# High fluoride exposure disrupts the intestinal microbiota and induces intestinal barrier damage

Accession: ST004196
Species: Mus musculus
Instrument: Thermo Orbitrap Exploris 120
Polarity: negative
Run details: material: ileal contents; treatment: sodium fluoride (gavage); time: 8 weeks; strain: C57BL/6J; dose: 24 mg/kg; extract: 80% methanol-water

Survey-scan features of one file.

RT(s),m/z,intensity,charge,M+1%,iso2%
31,729.8797,1.1e6,2,47,-
31,376.9093,1.0e6,-,-,-
31,728.8790,8.7e5,-,-,-
31,672.8892,6.3e5,2,76,-
31,422.8847,4.3e5,1,32,-
31,844.8584,4.2e5,2,51,-
31,843.8599,4.2e5,-,-,-
31,472.9237,3.6e6,-,-,-
31,588.9029,2.2e6,1,52,-
31,473.9249,2.0e6,-,-,-
31,587.9052,2.0e6,-,-,-
31,616.8979,1.6e6,1,45,27
31,614.8987,1.5e6,-,-,-
31,604.8799,1.2e6,1,52,-
31,630.8758,9.1e5,-,-,-
31,632.8750,8.4e5,1,44,-
31,631.8768,8.3e5,-,-,-
31,558.9094,7.6e5,-,-,-
31,673.8904,7.3e5,2,52,-
31,681.3773,5.8e5,2,68,-
31,559.9105,5.5e5,-,-,-
31,738.3673,5.4e5,2,65,-
31,358.9434,5.4e5,-,-,-
31,377.9104,5.2e5,-,-,-
31,702.8838,5.1e5,1,70,-
31,700.8845,4.5e5,-,-,-
31,787.8693,4.5e5,2,51,-
31,560.9090,4.4e5,-,-,-
31,845.8587,4.2e5,1,49,-
31,290.9490,4.2e5,-,-,-
32,262.9295,3.7e6,1,27,55
32,244.9635,1.7e6,1,25,31
32,276.9525,1.5e6,-,-,-
32,602.8803,1.3e6,-,-,-
32,746.8555,1.1e6,1,48,33
32,603.8815,9.9e5,-,-,-
32,312.9024,8.7e5,1,17,59
32,745.8571,7.8e5,-,-,-
32,744.8563,7.1e5,-,-,-
32,426.8823,5.0e5,1,35,84
32,803.8475,4.3e5,1,72,-
32,130.9833,1.7e6,1,16,-
32,532.8725,1.5e6,1,37,39
32,289.9485,1.2e6,-,-,-
32,520.8907,5.6e5,1,22,-
32,488.9011,5.3e5,1,48,-
32,487.0384,3.9e6,-,-,-
32,601.0186,2.3e6,1,60,61
32,488.0398,2.1e6,-,-,-
32,489.0363,1.9e6,1,34,-
32,616.9960,1.4e6,-,-,-
32,146.9608,5.6e5,-,-,-
32,714.9984,5.1e5,-,-,-
32,406.9087,4.8e5,-,-,-
33,503.0158,2.1e6,1,35,-
33,618.9950,7.4e5,-,-,-
33,356.9228,3.0e6,1,19,14
33,441.0453,2.5e6,-,-,-
33,454.9256,2.4e6,-,-,-
33,470.9032,2.4e6,-,-,-
33,287.0840,1.6e6,-,-,-
33,307.1504,1.5e6,1,13,-
33,222.0368,1.4e6,-,-,-
33,455.9267,1.2e6,-,-,-
33,382.0218,1.2e6,-,-,-
33,268.0419,1.2e6,-,-,-
33,457.0226,9.3e5,-,-,-
33,275.0554,8.7e5,-,-,-
33,401.0641,6.9e5,-,-,-
33,284.0194,4.8e5,-,-,-
33,327.0652,3.5e6,1,18,14
33,509.0329,2.6e6,-,-,-
33,424.9094,2.4e6,1,23,-
33,355.0710,1.6e6,-,-,-
33,522.9130,1.5e6,-,-,-
33,336.0291,1.4e6,-,-,-
33,577.0203,1.4e6,-,-,-
33,590.9007,1.1e6,1,46,48
33,525.0099,9.3e5,-,-,-
33,511.0311,8.4e5,-,-,-
33,290.0237,6.6e5,-,-,-
33,658.8877,6.1e5,-,-,-
33,343.0422,5.8e5,-,-,-
33,691.0007,5.6e5,-,-,-
33,440.8849,5.3e5,-,-,-
33,216.9369,4.2e5,-,-,-
33,476.9201,3.3e6,1,33,31
33,242.9432,3.2e6,-,-,-
33,463.0399,3.0e6,1,24,-
33,395.0524,2.6e6,1,25,-
33,544.9076,2.4e6,1,32,31
33,492.8968,1.8e6,-,-,-
33,612.8947,1.6e6,-,-,-
33,560.8839,1.5e6,-,-,-
33,628.8707,1.2e6,-,-,-
33,423.0585,1.0e6,-,-,-
33,680.8823,9.2e5,-,-,-
33,645.0071,9.2e5,-,-,-
33,404.0164,8.8e5,-,-,-
33,559.0334,6.8e5,-,-,-
33,712.9940,6.3e5,-,-,-
33,358.0105,6.2e5,-,-,-
33,411.0292,6.0e5,-,-,-
33,576.8591,4.8e5,-,-,-
34,310.9291,2.7e6,-,-,-
34,531.0275,2.0e6,1,26,13
34,599.0148,1.9e6,1,27,-
34,288.1194,1.5e6,-,-,-
34,667.0020,1.4e6,1,39,20
34,734.9891,1.0e6,1,30,-
34,491.0460,1.0e6,-,-,-
34,479.0153,9.7e5,-,-,-
34,547.0027,9.5e5,-,-,-
34,682.9769,9.3e5,-,-,-
34,472.0044,9.1e5,-,-,-
34,696.8577,8.7e5,-,-,-
34,802.9758,7.5e5,-,-,-
34,539.9913,7.1e5,-,-,-
34,627.0205,6.6e5,-,-,-
34,375.1376,5.9e5,-,-,-
34,870.9618,5.5e5,-,-,-
34,764.8447,5.1e5,-,-,-
34,748.8703,4.7e5,-,-,-
34,607.9783,4.6e5,-,-,-
34,644.8464,4.3e5,-,-,-
34,796.9571,4.2e5,-,-,-
34,566.9021,4.0e6,1,23,16
34,514.8900,3.5e6,1,16,16
34,446.9025,3.3e6,1,14,16
34,582.8771,2.8e6,1,20,20
34,634.8893,2.5e6,1,32,19
34,650.8641,2.4e6,1,22,18
34,621.0089,2.0e6,1,14,-
34,485.0341,2.0e6,1,14,-
34,718.8513,2.0e6,1,20,-
34,702.8770,1.7e6,1,27,18
34,349.0594,1.6e6,-,-,-
34,786.8386,1.3e6,1,21,-
34,770.8637,1.1e6,-,-,-
34,394.8898,1.1e6,-,-,-
34,614.9900,9.9e5,-,-,-
34,281.0725,9.5e5,-,-,-
34,750.9627,9.0e5,-,-,-
34,818.9502,8.0e5,-,-,-
34,838.8514,5.9e5,-,-,-
34,886.9365,5.9e5,-,-,-
34,326.9028,5.8e5,-,-,-
34,954.9268,4.8e5,-,-,-
34,642.9960,4.4e5,-,-,-
34,675.9663,4.3e5,-,-,-
34,688.9962,1.9e6,1,20,-
34,553.0214,1.8e6,-,-,-
34,417.0468,1.8e6,-,-,-
34,756.9832,1.3e6,-,-,-
34,530.8649,1.1e6,-,-,-
34,824.9698,1.0e6,-,-,-
34,462.8776,9.7e5,-,-,-
34,802.8127,8.2e5,-,-,-
34,433.0206,6.9e5,-,-,-
34,892.9580,4.9e5,-,-,-
34,737.8346,4.6e5,-,-,-
34,695.0085,4.4e5,-,-,-
35,426.0112,3.2e6,1,11,-
35,358.0234,3.2e6,-,-,-
35,493.9988,2.1e6,-,-,-
35,792.8582,2.1e6,1,21,-
35,561.9862,1.9e6,-,-,-
35,704.9698,1.7e6,-,-,-
35,772.9576,1.6e6,-,-,-
35,636.9828,1.5e6,-,-,-
35,629.9732,1.5e6,-,-,-
35,568.9954,1.4e6,-,-,-
35,501.0081,1.3e6,-,-,-
35,860.8459,1.2e6,-,-,-
35,697.9607,1.2e6,-,-,-
35,840.9445,1.2e6,-,-,-
35,598.8515,1.1e6,-,-,-
35,666.8390,1.1e6,-,-,-
35,698.8641,1.1e6,-,-,-
35,944.8074,1.0e6,-,-,-
35,734.8258,9.5e5,-,-,-
35,908.9323,8.5e5,-,-,-
35,312.0183,8.3e5,-,-,-
35,380.0054,8.2e5,-,-,-
35,244.0311,7.9e5,-,-,-
35,765.9460,7.5e5,-,-,-
35,854.8252,7.0e5,-,-,-
35,976.9203,6.5e5,-,-,-
35,924.9075,5.9e5,-,-,-
35,928.8327,5.8e5,-,-,-
35,789.8476,5.6e5,-,-,-
35,870.7996,5.6e5,-,-,-
35,652.9561,5.5e5,-,-,-
35,653.8716,4.7e5,-,-,-
35,710.9857,4.5e5,-,-,-
35,797.8350,4.5e5,-,-,-
35,850.8964,4.5e5,-,-,-
35,445.0531,3.7e6,1,13,-
35,290.0363,3.3e6,1,9,-
35,513.0405,2.7e6,1,13,-
